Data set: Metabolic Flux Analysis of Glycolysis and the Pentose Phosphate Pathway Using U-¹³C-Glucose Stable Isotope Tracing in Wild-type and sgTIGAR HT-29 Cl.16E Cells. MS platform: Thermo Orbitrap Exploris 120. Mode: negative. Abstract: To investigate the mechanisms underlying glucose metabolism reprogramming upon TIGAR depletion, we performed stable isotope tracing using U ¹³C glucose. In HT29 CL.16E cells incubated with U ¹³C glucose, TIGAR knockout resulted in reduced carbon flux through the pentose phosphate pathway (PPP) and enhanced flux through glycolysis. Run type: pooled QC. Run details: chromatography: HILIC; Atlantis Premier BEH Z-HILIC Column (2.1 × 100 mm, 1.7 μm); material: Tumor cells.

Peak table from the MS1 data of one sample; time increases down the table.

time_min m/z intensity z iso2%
2.67 135.0425 1.7e5 - -
2.67 136.0264 6.7e4 - -
2.67 106.9808 3.0e4 - -
2.68 99.9258 9.5e4 - -
2.68 79.9572 4.2e4 - -
2.68 122.0345 2.9e4 - -
2.70 134.8653 3.1e4 - -
2.70 116.9725 3.0e4 - -
2.71 93.0094 1.0e5 - -
2.71 111.0200 1.0e5 - -
2.71 101.0244 6.9e4 1 -
2.72 134.0472 2.0e5 - -
2.72 143.9156 1.1e5 1 4
2.72 119.9472 9.3e4 - -
2.72 71.0138 4.0e4 - -
2.72 143.9915 3.2e4 - -
2.73 142.0510 8.6e4 - -
2.73 137.0244 5.6e4 - -
2.73 112.9856 2.4e5 - -
2.73 109.0157 7.6e4 - -
2.73 93.0345 3.1e4 - -
2.74 88.0404 2.4e5 - -
2.74 134.0472 2.0e5 - -
2.74 74.0248 1.2e5 1 -
2.74 126.0309 8.3e4 - -
2.75 100.0404 1.9e5 1 6
2.75 122.9758 3.8e4 - -
2.75 146.0282 3.4e4 - -
2.75 122.0344 2.3e4 - -
2.76 80.0016 1.8e5 - -
2.76 103.0175 2.7e4 - -
2.76 143.0213 2.4e4 - -
2.76 137.9866 1.0e5 - -
2.76 92.9280 2.5e4 - -
2.77 151.0612 2.0e5 1 -
2.77 114.0561 1.7e5 - -
2.77 73.0295 1.4e5 - -
2.77 142.0510 9.0e4 - -
2.78 130.0510 1.5e5 - -
2.79 115.0204 4.6e4 - -
2.79 151.0401 3.9e4 - -
2.79 148.9702 3.2e4 - -
2.79 107.0503 3.2e4 - -
2.79 84.9907 2.1e5 - -
2.79 80.9168 1.3e5 - -
2.79 132.9002 2.5e4 - -
2.81 129.0168 3.2e4 - -
2.81 115.0401 3.0e4 - -
2.81 138.0296 2.1e4 - -
2.82 89.0188 2.2e5 - -
2.82 89.0177 1.4e5 - -
2.83 115.9207 4.2e4 - -
2.83 122.0189 2.1e4 - -
2.83 145.0268 2.6e5 - -
2.83 134.0472 2.2e5 - -
2.83 109.0156 1.9e5 - -
2.83 108.0316 1.2e5 - -
2.83 122.0346 7.6e4 - -
2.83 103.0402 7.0e4 - -
2.83 100.9336 4.6e4 - -
2.84 118.0159 2.5e5 1 -
2.84 146.0823 2.4e5 - -
2.84 104.0128 2.4e5 - -
2.84 99.9258 1.8e5 - -
2.84 112.0153 1.5e5 - -
2.84 79.0176 1.5e5 - -
2.84 72.9931 1.1e5 - -
2.84 156.0190 4.4e4 - -
2.84 149.0232 3.1e4 - -
2.84 113.0551 2.2e4 - -
2.84 143.9839 2.2e4 - -
2.85 121.0156 2.9e5 - -
2.85 103.0177 7.8e4 - -
2.85 130.0285 4.2e4 - -
2.85 95.0364 3.1e4 - -
2.85 94.0159 2.8e4 - -
2.85 150.0183 2.8e4 - -
2.85 148.0395 2.1e4 - -
2.86 115.0208 2.9e5 - -
2.86 92.0254 1.5e5 - -
2.86 146.0459 8.3e4 - -
2.86 114.0245 8.2e4 - -
2.86 147.0425 3.5e4 - -
2.86 123.0313 3.4e4 - -
2.86 137.0105 3.3e4 - -
2.86 108.0204 2.5e4 - -
2.86 148.0264 2.4e4 - -
2.86 82.0285 1.1e5 - -
2.86 149.0343 7.3e4 - -
2.86 148.0502 4.8e4 - -
2.86 122.0233 3.9e4 - -
2.87 74.0248 1.3e5 - -
2.87 136.0264 1.3e5 - -
2.87 90.0097 1.3e5 - -
2.87 131.0238 5.7e4 - -
2.87 134.0234 5.0e4 - -
2.87 148.9801 4.1e4 - -
2.87 99.9942 3.9e4 - -
2.87 82.0173 3.5e4 - -
2.87 83.0125 3.3e4 - -
2.87 127.9891 3.3e4 - -
2.88 146.9830 1.0e5 - -
2.88 127.0013 2.7e4 - -
2.88 133.0313 3.4e4 - -
2.90 118.0160 2.3e5 - -
2.90 114.0560 1.6e5 - -
2.90 83.0250 1.2e5 - -
2.90 114.9204 2.1e4 - -
2.91 120.0205 8.5e4 - -
2.93 114.0561 1.7e5 - -
2.93 112.9225 6.1e4 - -
2.93 116.0717 1.2e5 - -
2.94 111.0200 1.2e5 - -
2.94 123.9021 5.9e4 - -
2.94 124.9913 5.5e4 - -
2.95 126.9051 1.6e5 - -
2.95 116.0353 8.0e4 - -
2.95 98.0248 4.3e4 - -
2.95 144.0666 3.3e4 - -
2.95 109.0408 2.1e4 - -
2.96 74.0248 1.4e5 - -
2.96 113.0244 7.1e4 1 -
2.96 118.0510 6.1e4 - -
2.97 112.9856 2.4e5 - -
2.97 71.0139 1.9e5 - -
2.97 98.9490 9.9e4 - -
2.97 78.9189 7.6e4 - -
2.98 85.0295 9.8e4 1 -
2.98 117.9287 7.1e4 - -
2.98 118.9183 5.0e4 - -
2.98 126.0309 8.4e4 - -
2.99 73.0295 1.6e5 - -
2.99 143.0212 2.8e4 - -
3.00 135.0424 1.8e5 - -
3.01 80.0016 2.1e5 - -
3.01 114.0561 1.6e5 - -
3.01 98.9490 9.0e4 - -
3.01 141.0100 2.1e4 - -
3.02 88.0404 2.5e5 - -
3.02 92.0254 1.0e5 - -
3.03 74.0248 1.7e5 - -
3.03 117.0556 2.1e4 - -
3.05 143.9156 9.1e4 - -
3.05 98.0248 6.7e4 - -
3.06 74.0248 2.0e5 - -
3.06 121.0156 1.6e5 - -
3.06 158.9390 1.3e5 - -
3.06 89.0278 4.7e4 - -
3.06 90.0279 2.3e5 - -
3.07 114.9494 2.2e4 - -
3.08 88.0404 2.6e5 - -
3.08 144.0666 1.3e5 - -
3.08 92.0254 1.1e5 - -
3.08 98.0248 1.1e5 - -
3.08 94.9806 6.8e4 - -
3.08 89.0207 5.4e4 - -
3.08 141.9803 2.9e4 - -
3.08 135.0425 2.8e5 - -
3.08 79.0176 1.1e5 - -
3.08 118.0510 8.7e4 - -
3.08 75.0088 7.5e4 - -
3.09 134.0472 2.3e5 - -
3.09 145.0268 2.1e5 - -
3.09 121.0154 1.7e5 - -
3.09 104.0128 1.7e5 - -
3.09 117.0691 1.7e5 - -
3.09 102.0561 1.4e5 - -
3.09 100.9336 4.0e4 - -
3.09 76.9700 3.3e4 - -
3.10 111.0200 1.3e5 1 -
3.10 112.0152 1.1e5 - -
3.10 136.0264 1.1e5 - -
3.10 119.0364 3.3e4 - -
3.10 157.0982 2.5e4 - -
3.10 112.9857 2.6e5 - -
3.10 118.0159 2.0e5 - -
3.10 114.0562 2.0e5 - -
3.10 92.0254 1.2e5 - -
3.10 79.0176 1.1e5 - -
3.10 108.0315 8.4e4 - -
3.11 74.0248 2.1e5 - -
3.11 121.0156 2.0e5 - -
3.11 123.0312 2.2e4 - -
3.12 109.0156 1.5e5 - -
3.12 83.0251 1.2e5 - -
3.12 122.0345 5.7e4 - -
3.12 116.0773 2.8e5 - -
3.12 93.0094 1.2e5 - -
3.12 116.0797 1.1e5 - -
3.12 118.0784 4.1e4 - -
3.12 143.0713 2.2e4 - -
3.13 88.0404 2.6e5 - -
3.13 116.0804 6.6e4 - -
3.14 119.0348 1.1e5 - -
3.14 102.0197 7.1e4 - -
3.14 112.0405 6.6e4 - -
3.14 86.0611 3.5e4 - -
3.14 152.0023 3.0e4 - -
3.14 129.0195 2.4e4 - -
3.15 116.0674 1.4e5 - -
3.15 73.0295 1.3e5 - -
3.15 119.9470 1.1e5 - -
3.15 112.9856 2.5e5 - -
3.15 74.0248 1.6e5 - -
3.16 83.0251 1.2e5 - -
3.16 91.0302 8.9e4 - -
3.17 146.0459 2.4e5 - -
3.17 92.0254 1.0e5 - -
3.18 121.0156 1.6e5 - -
3.19 136.8916 2.3e5 - -
3.19 88.0485 1.9e5 1 -
3.19 115.0594 6.7e4 - -
3.19 132.9002 4.5e4 - -
3.19 106.0411 3.5e4 - -
3.19 87.0415 2.9e4 - -
3.20 99.0451 4.7e4 - -
3.20 119.9470 1.5e5 - -
3.20 73.0295 1.4e5 - -
3.20 72.9931 7.5e4 - -
3.20 92.9280 4.9e4 - -
3.20 94.9251 3.5e4 - -
3.22 115.0532 6.7e4 - -
3.22 114.0501 2.1e5 - -
3.22 74.0248 2.1e5 - -
3.23 98.0248 4.6e4 - -
3.24 102.0197 1.4e5 - -
3.24 114.0658 5.5e4 - -
3.24 152.0022 3.6e4 - -
3.24 137.9868 3.1e4 - -
3.24 148.0266 2.1e4 - -
3.24 117.0750 2.9e5 - -
3.24 114.0479 8.7e4 - -
3.24 120.0370 2.1e4 - -
3.25 134.0472 2.3e5 - -
3.25 100.9461 4.3e4 - -
3.25 86.0611 4.1e4 - -
3.25 143.9915 3.8e4 - -
3.25 109.0409 3.1e4 - -
3.26 86.0247 2.7e5 - -
3.26 145.0268 2.2e5 - -
3.26 72.9931 1.1e5 - -
3.27 112.0404 1.2e5 - -
3.27 149.0456 7.3e4 - -
3.27 125.0357 4.5e4 - -
3.27 81.0458 2.3e4 - -
3.27 109.0157 1.5e5 - -
3.27 75.0088 1.4e5 - -
3.27 133.0141 1.3e5 - -
3.27 98.9490 1.3e5 - -
3.27 112.9993 9.1e4 - -
3.27 115.9209 5.5e4 - -
3.27 100.9337 5.2e4 - -
3.27 122.9757 3.4e4 - -
3.27 129.0193 2.9e4 - -
3.27 72.0091 2.8e4 - -
3.27 136.8630 2.1e4 - -
3.28 88.0404 2.9e5 - -
3.28 117.0207 2.2e5 - -
3.28 104.0129 2.0e5 - -
3.28 136.0265 1.5e5 - -
3.28 103.0177 4.4e4 - -
3.28 133.0506 3.2e4 - -
3.29 134.0472 2.4e5 - -
3.29 118.0159 2.3e5 - -
3.29 121.0156 2.1e5 - -
3.29 116.0353 2.0e5 - -
3.29 112.0153 1.2e5 - -
3.29 122.0344 5.5e4 - -
3.29 132.8678 5.2e4 - -
3.29 97.0392 2.2e4 - -
3.29 92.0254 1.2e5 - -
3.29 79.0176 1.1e5 - -
3.29 126.0309 9.5e4 - -
3.29 156.9908 6.0e4 - -
3.29 116.0255 2.9e4 - -
3.30 96.0091 5.8e4 - -
3.31 117.0754 1.8e5 - -
3.31 122.0344 3.9e4 - -
3.31 141.0097 2.1e4 - -
3.31 146.9612 2.9e4 - -
3.31 116.0674 2.3e4 - -
3.33 74.0248 2.4e5 - -
3.33 98.0248 4.8e4 - -
3.34 84.0091 6.0e4 - -
3.34 147.9630 3.3e4 - -
3.34 83.0139 3.1e4 - -
3.34 117.9287 9.5e4 - -
3.34 75.0088 8.4e4 - -
3.34 123.9021 6.6e4 - -
3.35 119.0503 7.1e4 1 -
3.35 93.0345 5.0e4 - -
3.35 100.9336 4.8e4 - -
3.35 115.9208 4.2e4 1 -
3.35 138.0230 2.4e4 - -
3.35 131.0378 2.1e4 - -
3.36 121.0294 2.0e5 - -
3.36 118.0510 1.6e5 - -
3.36 117.0753 1.3e5 - -
3.36 127.0012 8.1e4 - -
3.36 118.9269 2.7e4 - -
3.36 134.0611 2.7e4 - -
3.36 154.0622 2.1e4 - -
3.36 118.0159 1.4e5 - -
3.36 84.0091 8.9e4 - -
3.36 136.0264 7.4e4 - -
3.36 137.9866 3.2e4 - -
3.36 84.0455 2.8e4 - -
3.37 75.0088 8.2e4 - -
3.37 112.9993 5.2e4 - -
3.38 122.0346 3.1e4 - -
3.38 136.0073 2.5e4 - -
3.38 132.0301 2.5e4 - -
3.39 92.0254 1.0e5 - -
3.39 72.9931 8.8e4 - -
3.39 115.0534 2.7e4 - -
3.40 111.0200 1.1e5 - -
3.40 86.0247 6.1e4 - -
3.41 83.0251 1.2e5 - -
3.41 143.9156 6.4e4 - -
3.41 113.0357 5.5e4 - -
3.41 116.9724 4.2e4 - -
3.41 115.0594 2.3e5 - -
3.41 121.9440 1.0e5 - -
3.41 130.9922 6.9e4 - -
3.42 85.0295 1.3e5 1 -
3.43 71.0138 1.9e5 1 -
3.43 96.9220 1.6e5 - -
3.43 126.0196 1.5e5 1 -
3.43 80.9168 1.1e5 - -
3.43 154.8688 7.7e4 - -
3.43 157.8626 5.5e4 - -
3.43 156.8658 5.0e4 - -
3.43 151.8740 3.6e4 - -
3.44 132.0303 2.8e5 - -
3.44 157.0254 2.6e5 - -
3.44 126.9051 2.2e5 - -
3.44 118.0159 2.0e5 1 10
3.44 138.8900 1.7e5 - -
3.44 82.0299 1.5e5 - -
3.44 98.9491 1.4e5 - -
3.44 109.0156 1.2e5 - -
3.44 78.9189 1.1e5 - -
3.44 118.9183 7.8e4 - -
3.44 123.9021 6.5e4 - -
3.44 122.9758 6.3e4 - -
3.44 144.8663 6.3e4 - -
3.44 70.0299 5.1e4 - -
3.44 98.0248 5.0e4 - -
3.44 146.8634 4.2e4 - -
3.44 114.0198 3.7e4 - -
3.44 150.8867 3.6e4 - -
3.44 152.8836 3.3e4 - -
3.44 137.9866 2.4e4 - -
3.44 155.0460 2.1e4 - -
3.44 129.8930 2.7e5 - -
3.44 118.0510 2.5e5 1 -
3.44 99.9258 1.8e5 - -
3.44 152.9367 8.4e4 - -
3.44 154.9338 6.2e4 - -
3.44 158.8467 5.4e4 - -
3.44 83.0139 2.8e4 - -
3.44 152.0022 2.5e4 - -
3.44 128.9015 2.2e4 - -
3.44 125.0244 2.1e4 - -
3.45 144.8696 1.9e5 - -
3.45 82.9541 7.3e4 - -
3.45 76.9542 4.1e4 - -
3.46 112.9225 1.6e5 - -
3.46 112.9993 7.9e4 - -
3.46 118.9923 8.4e4 - -
3.46 70.9461 3.8e4 - -
3.46 84.0456 3.8e4 - -
3.47 73.0295 1.6e5 - -
3.48 96.9221 2.0e5 - -
3.48 89.0209 2.5e4 - -
3.49 70.9461 5.1e4 - -
3.50 132.0126 7.2e4 - -
3.50 119.0236 2.6e5 - -
3.50 79.0176 1.8e5 - -
3.50 108.0315 1.4e5 - -
3.50 94.0299 5.0e4 - -
3.50 99.9942 4.9e4 - -
3.50 94.0177 4.1e4 - -
3.50 95.0364 3.1e4 - -
3.51 109.0156 2.3e5 - -
3.51 82.0298 2.0e5 - -
3.51 123.0185 1.5e5 - -
3.51 122.0348 1.0e5 - -
3.51 158.0822 8.1e4 - -
3.51 72.9431 3.9e4 - -
3.51 91.0176 3.6e4 - -
3.52 144.0316 2.7e5 - -
3.52 138.8602 2.4e5 - -
3.52 106.0285 1.2e5 - -
3.52 159.0664 4.4e4 - -
3.52 158.0459 4.3e4 - -
3.52 94.0159 4.0e4 - -
3.52 98.9490 3.9e4 - -
3.52 84.9512 1.5e5 - -
3.52 100.9260 1.5e5 - -
